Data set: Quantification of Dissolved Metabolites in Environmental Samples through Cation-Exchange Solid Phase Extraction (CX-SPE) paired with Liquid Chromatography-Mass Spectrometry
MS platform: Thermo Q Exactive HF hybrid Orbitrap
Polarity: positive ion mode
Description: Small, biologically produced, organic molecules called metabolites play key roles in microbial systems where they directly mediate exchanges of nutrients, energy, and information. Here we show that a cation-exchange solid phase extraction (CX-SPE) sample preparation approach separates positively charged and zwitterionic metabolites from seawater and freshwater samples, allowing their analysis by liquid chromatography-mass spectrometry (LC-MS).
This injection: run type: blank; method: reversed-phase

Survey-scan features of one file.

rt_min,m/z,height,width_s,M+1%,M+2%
12.59,226.180,2.6e5,3,14,-
12.59,405.279,1.4e5,3,-,-
12.59,431.385,1.7e5,3,28,-
12.59,209.154,9.9e4,4,-,-
12.59,408.309,7.6e4,3,29,-
12.61,124.041,7.8e4,8,-,-
12.62,384.326,2.9e5,4,31,-
12.62,298.311,1.1e5,5,23,-
12.64,102.092,2.0e5,6,-,-
12.65,336.326,1.8e5,3,-,-
12.65,508.422,1.5e5,3,32,-
12.65,476.322,7.0e4,3,-,-
12.65,91.030,1.3e5,6,-,-
12.66,212.032,8.7e4,285,-,-
12.67,324.326,7.4e4,7,-,-
12.68,297.279,7.1e4,3,-,-
12.69,124.041,7.4e4,5,-,-
12.69,222.513,6.2e4,10,-,-
12.69,395.277,4.0e5,3,20,-
12.69,102.092,1.7e5,6,-,-
12.69,390.322,9.1e4,3,-,-
12.69,283.263,7.8e4,4,-,-
12.71,244.191,3.4e5,3,14,-
12.71,226.180,2.8e5,4,15,-
12.71,464.395,2.4e5,3,27,-
12.71,431.385,1.9e5,3,28,-
12.71,408.309,1.0e5,3,27,-
12.71,198.185,8.0e4,4,-,-
12.71,173.133,6.8e4,3,-,-
12.72,384.348,1.3e5,3,24,-
12.72,209.154,1.2e5,4,-,-
12.73,188.563,2.3e5,7,-,-
12.75,410.363,8.7e4,3,32,-
12.76,326.378,1.1e5,9,-,-
12.77,102.026,6.6e4,3,-,-
12.79,534.437,6.9e4,3,-,-
12.79,420.369,2.1e5,3,28,-
12.81,324.326,7.0e4,4,24,-
12.83,188.564,2.3e5,6,-,-
12.84,124.042,8.5e4,4,-,-
12.85,102.092,1.8e5,6,-,-
12.86,95.050,1.3e5,16,-,-
12.87,490.411,1.5e5,3,27,-
12.87,386.342,2.9e5,5,31,-
12.87,378.222,1.1e5,4,39,-
12.88,124.041,8.5e4,6,-,-
12.90,102.092,1.9e5,6,-,-
12.91,326.378,1.6e5,4,26,-
12.91,416.338,1.2e5,4,21,-
12.91,468.442,6.7e4,3,-,-
12.92,371.316,1.1e5,3,29,-
12.92,421.293,2.4e5,4,26,-
12.93,222.514,6.3e4,7,-,-
12.94,446.385,1.5e5,3,28,-
12.97,124.042,6.6e4,3,-,-
12.98,94.546,1.2e5,14,-,-
13.03,130.533,1.8e5,225,-,-
13.04,188.563,2.1e5,7,-,-
13.05,510.280,2.9e5,3,37,-
13.05,527.306,7.1e4,3,34,-
13.05,102.092,1.8e5,7,-,-
13.05,555.338,9.2e4,3,46,-
13.06,111.522,6.1e4,8,-,-
13.07,113.036,8.0e4,6,-,-
13.08,111.541,2.5e5,6,-,-
13.08,422.294,2.4e5,3,19,-
13.08,122.060,2.0e5,830,-,-
13.08,383.400,1.6e5,3,32,-
13.08,360.324,1.2e5,3,37,-
13.08,105.045,1.1e5,320,-,-
13.08,222.514,7.7e4,4,-,-
13.08,470.224,7.2e4,3,-,-
13.08,465.269,6.6e4,4,-,-
13.08,282.279,6.1e4,8,-,-
13.08,321.315,4.1e5,3,26,-
13.08,463.321,1.2e5,3,39,-
13.08,237.661,1.0e5,3,-,-
13.09,143.060,2.5e5,225,-,-
13.09,224.012,1.2e5,327,-,-
13.09,124.041,7.4e4,3,-,-
13.10,413.266,2.0e5,3,25,-
13.10,436.342,1.4e5,3,28,-
13.10,95.050,1.2e5,7,-,-
13.11,392.238,2.3e5,3,32,-
13.12,102.092,1.7e5,2,-,-
13.13,188.563,2.1e5,8,-,-
13.14,628.195,2.2e5,3,49,32
13.16,102.092,1.8e5,2,-,-
13.18,102.092,1.6e5,3,-,-
13.20,95.050,1.2e5,7,-,-
13.21,423.308,2.1e5,3,24,-
13.21,352.358,7.8e4,4,-,-
13.21,555.127,5.8e4,5,-,-
13.22,124.041,6.9e4,7,-,-
13.22,492.426,7.8e4,3,-,-
13.24,91.030,1.5e5,34,-,-
13.25,222.515,6.1e4,5,-,-
13.26,188.563,2.0e5,3,-,-
13.27,95.050,1.1e5,6,-,-
13.27,193.974,8.2e4,340,-,-
13.29,124.041,7.3e4,5,-,-
13.30,448.400,7.5e4,3,-,-
13.31,188.563,2.1e5,9,-,-
13.35,102.092,1.8e5,9,-,-
13.37,91.030,1.4e5,10,-,-
13.37,111.522,6.8e4,14,-,-
13.38,102.092,1.7e5,11,-,-
13.39,124.041,6.5e4,7,-,-
13.44,188.564,1.9e5,17,-,-
13.44,95.050,1.1e5,12,-,-
13.45,124.041,6.4e4,7,-,-
13.46,91.030,1.4e5,1,-,-
13.49,419.316,1.9e5,9,24,-
13.50,447.347,1.1e5,1,-,-
13.52,94.547,7.4e4,10,-,-
13.56,95.050,1.1e5,8,-,-
13.58,124.041,6.1e4,6,-,-
13.59,91.030,1.4e5,8,-,-
13.62,102.092,1.7e5,14,-,-
13.63,124.042,5.9e4,4,-,-
13.64,91.030,1.3e5,4,-,-
13.66,433.332,1.0e5,6,30,-
13.67,702.214,1.4e5,2,67,40
13.69,205.017,1.8e5,218,-,-
13.69,95.050,1.0e5,8,-,-
13.71,188.563,1.8e5,8,-,-
13.74,368.154,1.1e5,3,-,-
13.75,91.030,1.5e5,6,-,-
13.78,124.041,5.9e4,13,-,-
13.78,138.091,6.3e4,444,-,-
13.86,132.531,1.8e5,187,-,-
13.86,447.347,8.4e4,7,37,-
13.87,94.546,1.1e5,30,-,-
13.87,136.076,5.8e4,223,-,-
13.88,95.050,1.0e5,10,-,-
13.88,553.390,1.0e5,3,40,-
13.88,576.466,7.1e4,3,34,-
13.92,91.030,1.3e5,1,-,-
13.92,188.563,1.5e5,14,-,-
13.96,111.522,5.8e4,11,-,-
13.98,368.389,1.2e5,3,31,-
13.99,95.050,9.5e4,32,-,-
14.01,91.030,1.4e5,2,-,-
14.04,670.468,7.3e4,3,59,-
14.04,509.505,6.0e4,4,44,-
14.06,141.983,7.6e4,186,-,-
14.06,184.986,7.0e4,185,-,-
14.08,91.030,1.5e5,5,-,-
14.12,776.233,9.5e4,3,69,54
14.14,91.030,1.5e5,5,-,-
14.16,564.430,9.8e4,3,33,-
14.18,484.473,1.5e5,4,28,-
14.21,111.522,5.9e4,7,-,-
14.28,91.030,1.4e5,7,-,-
14.29,216.940,9.8e4,288,-,-
14.32,411.363,6.2e4,3,37,-
14.36,91.030,1.4e5,9,-,-
14.38,698.500,6.7e4,3,57,-
14.41,559.518,2.7e5,3,37,9
14.41,582.594,1.8e5,3,30,-
14.42,112.018,2.6e5,226,-,-
14.46,183.010,5.8e4,145,-,-
14.47,91.030,1.3e5,2,-,-
14.53,91.030,1.5e5,4,-,-
14.53,850.252,7.7e4,3,86,55
14.55,233.872,9.5e4,180,-,-
14.60,91.030,1.4e5,2,-,-
14.61,152.107,2.4e5,417,-,-
14.61,139.988,2.1e5,242,-,-
14.61,553.369,1.5e5,3,31,-
14.61,181.015,1.4e5,194,-,-
14.61,216.097,1.0e5,60,-,-
14.61,318.210,2.5e5,3,35,-
14.61,215.090,1.4e5,80,-,-
14.62,91.030,1.4e5,7,-,-
14.62,95.050,8.7e4,67,-,-
14.62,338.724,6.9e4,2,-,-
14.71,207.018,6.8e4,182,-,-
14.72,610.185,3.8e5,3,50,32
14.75,91.030,1.4e5,4,-,-
14.77,587.549,2.3e5,4,37,-
14.77,610.625,1.2e5,4,44,-
14.78,110.060,1.3e5,469,-,-
14.81,91.030,1.3e5,2,-,-
14.85,91.030,1.3e5,4,-,-
14.87,685.436,3.4e5,3,42,12
14.87,412.744,9.0e4,2,62,-
14.89,132.048,1.3e5,324,-,-
14.90,214.943,1.5e5,289,-,-
14.91,258.149,1.2e5,327,-,-
14.93,91.030,1.3e5,2,-,-
14.95,91.030,1.4e5,3,-,-
14.97,291.831,6.0e4,123,-,-
15.02,91.030,1.4e5,4,-,-
15.10,210.113,1.1e5,338,-,-
15.11,593.599,2.1e5,5,42,10
15.11,684.204,2.1e5,3,55,37
15.15,679.432,1.6e5,3,41,-
15.17,358.980,6.8e4,221,-,-
15.19,91.030,1.2e5,2,-,-
15.19,231.875,1.0e5,179,-,-
15.21,130.159,6.9e4,261,-,-
15.28,91.030,1.3e5,4,-,-
15.31,91.030,1.3e5,7,-,-
15.31,110.522,1.3e5,12,-,-
15.49,264.160,1.4e5,296,-,-
15.50,758.223,8.2e4,4,62,47
15.55,110.522,7.9e4,3,-,-
15.59,110.522,7.5e4,4,-,-
15.65,91.030,1.3e5,84,-,-
15.69,206.154,2.7e5,411,-,-
15.71,210.205,7.1e4,293,-,-
15.76,316.155,7.4e4,305,-,-
15.77,209.107,1.6e5,358,-,-
15.77,110.522,6.8e4,11,-,-
15.81,568.567,2.4e5,7,46,-
15.86,107.050,4.5e5,495,-,-
15.90,215.090,8.9e4,72,-,-
16.10,101.116,3.1e5,370,-,-
16.19,155.154,2.8e5,360,-,-
16.20,132.102,2.1e5,329,-,-
16.36,181.012,9.7e4,94,-,-
16.37,596.598,6.5e4,8,46,-
16.54,223.988,2.4e5,639,-,-
16.70,195.124,5.9e4,83,-,-
16.74,824.771,1.1e5,17,-,-
16.76,825.774,6.5e4,17,29,-
16.82,233.201,8.8e4,221,-,-
16.91,172.153,1.1e5,468,-,-
16.92,432.239,1.1e5,214,-,-
16.93,203.934,6.4e4,101,-,-
16.96,415.212,1.0e5,251,-,-
17.02,852.802,9.3e4,26,55,-
17.02,162.907,1.0e5,103,-,-
17.03,187.126,3.1e5,354,-,-
17.03,268.064,6.9e4,268,-,-
17.09,284.041,9.7e4,241,-,-
17.12,283.135,6.9e4,106,-,-
17.17,260.150,3.5e5,248,-,-
17.25,97.084,8.5e4,105,-,-
17.31,214.180,9.7e4,185,-,-
17.33,229.068,2.1e5,230,-,-
17.40,250.090,6.1e4,131,-,-
17.40,233.111,8.9e4,263,-,-
17.41,210.113,6.4e4,18,-,-
17.62,437.215,7.3e4,72,-,-
17.62,437.194,5.8e4,110,-,-
17.66,250.178,1.3e5,110,-,-
17.69,458.197,6.7e4,136,-,-
17.71,210.113,6.0e4,8,-,-
17.79,397.090,9.4e4,86,-,-
17.80,228.084,1.6e5,141,10,-
17.83,146.980,2.5e5,250,-,-
17.83,450.140,7.2e4,142,-,-
17.86,108.081,2.1e5,172,-,-
17.89,214.122,7.7e4,158,-,-
17.91,392.134,7.0e4,157,-,-
17.93,122.097,3.8e5,208,-,-
17.93,395.241,9.3e4,77,-,-
17.94,94.066,4.2e5,184,7,-
17.94,382.057,1.6e5,147,-,-
17.94,365.230,8.1e4,69,-,-
17.94,455.095,6.4e4,82,-,-
17.95,217.106,6.6e4,86,-,-
17.97,182.165,4.0e5,1,-,-
17.97,123.092,3.8e5,2,-,-
17.97,168.150,2.9e5,1,-,-
17.97,137.107,2.9e5,2,-,-
17.97,195.160,2.8e5,1,-,-
17.97,222.171,2.6e5,2,-,-
17.97,207.161,2.6e5,1,-,-
17.97,219.135,2.5e5,1,-,-
17.97,208.156,2.5e5,1,-,-
17.97,101.108,2.4e5,1,-,-
17.97,183.124,2.4e5,1,-,-
17.97,218.140,2.4e5,1,-,-
17.97,234.171,2.1e5,1,-,-
17.97,210.135,2.0e5,1,-,-
17.97,222.099,2.0e5,1,-,-
17.97,171.124,1.9e5,1,-,-
17.97,196.119,1.9e5,2,-,-
17.97,203.104,1.9e5,1,-,-
17.97,154.117,1.9e5,1,-,-
17.97,209.176,1.9e5,1,-,-
17.97,156.150,1.8e5,1,-,-
17.97,261.182,1.8e5,1,-,-
17.97,170.129,1.7e5,1,-,-
17.97,197.140,1.6e5,1,-,-
17.97,196.156,1.6e5,1,-,-
17.97,235.166,1.5e5,1,-,-
17.97,197.176,1.5e5,1,-,-
17.97,234.135,1.4e5,1,-,-
17.97,143.082,1.3e5,1,-,-
17.97,249.146,1.2e5,2,-,-
17.97,259.167,1.1e5,1,-,-
17.97,185.103,1.0e5,1,-,-
17.97,172.144,8.9e4,2,-,-
17.97,277.214,8.6e4,1,-,-
17.97,244.131,8.0e4,1,-,-
17.97,256.131,6.9e4,2,-,-
17.98,247.167,1.4e5,2,-,-
17.98,147.079,1.3e5,2,-,-
17.98,162.103,2.1e5,2,-,-
17.98,180.113,1.3e5,2,-,-
